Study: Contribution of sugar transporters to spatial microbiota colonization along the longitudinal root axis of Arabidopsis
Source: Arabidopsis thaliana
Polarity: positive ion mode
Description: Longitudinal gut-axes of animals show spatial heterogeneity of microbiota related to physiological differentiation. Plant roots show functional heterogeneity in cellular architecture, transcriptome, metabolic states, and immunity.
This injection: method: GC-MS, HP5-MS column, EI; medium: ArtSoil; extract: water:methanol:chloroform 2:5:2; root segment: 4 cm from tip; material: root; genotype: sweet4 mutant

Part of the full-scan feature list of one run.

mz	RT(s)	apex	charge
577.2	1245	2.1e3	1
162.9	1245	2.0e3	-
531.3	1245	1.8e3	1
361.2	1251	6.1e3	1
204.1	1251	9.0e3	-
169.0	1256	5.3e3	-
315.0	1256	3.0e3	1
196.0	1256	3.3e3	-
361.2	1256	1.4e4	1
243.1	1256	3.0e3	-
271.1	1256	2.4e3	1
268.0	1256	2.0e3	-
156.0	1259	3.8e3	-
397.3	1259	1.9e3	1
373.0	1259	4.3e3	1
529.1	1259	4.1e3	1
389.0	1259	4.1e3	-
187.0	1259	3.7e3	-
467.1	1259	2.8e3	-
451.1	1259	8.6e3	1
156.9	1259	2.1e3	-
390.0	1259	1.9e3	-
361.1	1260	5.4e3	1
312.1	1260	2.2e3	-
243.1	1260	1.8e3	-
271.0	1260	1.8e3	-
204.1	1263	9.5e3	-
197.0	1263	6.9e3	1
315.1	1263	3.6e3	-
169.0	1263	3.3e3	-
259.0	1263	2.1e3	-
299.0	1263	4.5e3	1
352.1	1263	1.9e3	1
221.0	1266	2.9e3	-
215.1	1267	2.7e3	-
99.1	1267	2.6e3	-
201.1	1267	1.2e4	1
117.0	1267	7.9e3	-
71.1	1267	7.2e3	-
97.1	1267	6.6e3	-
